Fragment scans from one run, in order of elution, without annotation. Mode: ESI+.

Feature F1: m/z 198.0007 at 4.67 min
Mass,Int.
198.001,36
176.013,12
175.956,7
174.985,100
158.003,24
156.975,7
125.002,45
106.992,20
97.008,6
84.960,13

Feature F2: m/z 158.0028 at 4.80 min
Mass,Int.
125.002,100
106.992,42
102.091,5
97.008,40
84.960,4
78.997,7

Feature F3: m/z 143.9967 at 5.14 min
Mass,Int.
122.019,6
121.966,11
120.981,8
120.023,5
102.970,20
88.023,40
84.960,91
79.018,100
70.013,17
56.965,15

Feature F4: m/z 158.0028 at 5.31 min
Mass,Int.
125.002,100
106.992,44
102.091,4
97.008,42
84.960,6
78.997,7

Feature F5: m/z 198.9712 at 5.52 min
Mass,Int.
176.981,10
176.013,30
175.956,15
174.985,21
158.003,50
125.003,100
106.992,41
97.008,15
84.960,33
74.097,11

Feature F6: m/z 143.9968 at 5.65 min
Mass,Int.
122.019,5
121.966,14
120.981,5
102.970,14
88.023,38
84.960,62
79.018,100
70.013,17
56.965,12

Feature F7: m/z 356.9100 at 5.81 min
Mass,Int.
320.859,6
288.922,27
220.935,70
90.977,100

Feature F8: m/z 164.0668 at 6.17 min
Mass,Int.
140.030,8
131.974,6
120.025,9
118.035,42
113.964,14
105.033,22
100.024,100
84.960,9
82.014,13
56.965,8

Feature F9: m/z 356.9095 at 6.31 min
Mass,Int.
288.922,21
220.935,64
90.977,100

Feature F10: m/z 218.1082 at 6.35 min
Mass,Int.
218.108,100
200.925,7
200.128,95
197.012,16
172.953,32
154.942,14
149.012,18
105.034,46
87.044,7
84.960,16

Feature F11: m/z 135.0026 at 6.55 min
Mass,Int.
135.003,7
120.981,9
105.070,17
102.970,25
84.960,100
83.038,14
80.035,18
72.028,5
71.029,77
56.965,8

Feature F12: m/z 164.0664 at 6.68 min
Mass,Int.
123.040,6
121.065,12
118.035,39
113.964,20
111.020,7
105.034,23
100.024,100
84.960,9
82.014,9
56.965,6

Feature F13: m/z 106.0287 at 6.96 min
Mass,Int.
92.018,32
84.015,11
83.013,52
79.054,5
74.008,5
64.955,100
64.928,17
64.016,5
56.965,14

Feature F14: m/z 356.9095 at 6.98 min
Mass,Int.
338.871,5
320.859,9
288.922,24
220.935,63
90.977,100

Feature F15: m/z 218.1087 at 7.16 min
Mass,Int.
218.108,83
200.926,7
200.128,100
190.963,6
172.952,22
105.033,32
90.976,5
87.044,5
84.959,6
82.945,10

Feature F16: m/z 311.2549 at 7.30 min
Mass,Int.
311.255,100
265.252,6
135.116,9
121.101,7
109.101,5
106.951,6
89.059,12
83.086,11
69.070,8
57.070,7

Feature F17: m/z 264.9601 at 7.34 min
Mass,Int.
232.934,57
230.931,7
224.927,7
223.930,48
135.003,100
129.988,12
62.982,8
50.981,5

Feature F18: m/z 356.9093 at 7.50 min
Mass,Int.
320.859,9
288.922,24
220.935,62
90.977,100

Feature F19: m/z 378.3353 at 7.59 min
Mass,Int.
378.334,100
360.854,5
308.906,15
290.897,18
250.067,4
228.206,5
227.201,9
174.939,5
106.951,6
89.060,4

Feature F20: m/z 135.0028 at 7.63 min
Mass,Int.
135.003,16
105.070,4
84.960,10
83.038,17
80.035,13
71.029,100

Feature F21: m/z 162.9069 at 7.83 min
Mass,Int.
131.974,7
131.049,7
120.026,5
118.064,4
113.964,8
105.033,100

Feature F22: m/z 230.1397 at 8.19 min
Mass,Int.
230.140,100
184.889,31
158.816,3
148.087,12
140.975,2
124.087,2
100.075,4
90.977,3
78.884,2
66.939,2

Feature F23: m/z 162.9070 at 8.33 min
Mass,Int.
148.165,6
131.049,7
105.034,100
93.070,5

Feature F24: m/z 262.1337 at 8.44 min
Mass,Int.
262.134,100
221.165,4
90.977,47
90.869,3

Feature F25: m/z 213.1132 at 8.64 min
Mass,Int.
213.114,100
194.118,6
145.919,3
144.038,3
126.055,4
120.858,3
88.076,11
52.916,2

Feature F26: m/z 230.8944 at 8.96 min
Mass,Int.
184.889,100
148.087,16
90.977,5

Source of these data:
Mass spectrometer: Q Exactive
Study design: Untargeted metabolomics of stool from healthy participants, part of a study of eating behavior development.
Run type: blank
Method: C18 RP-UHPLC, Q Exactive, positive mode
Title: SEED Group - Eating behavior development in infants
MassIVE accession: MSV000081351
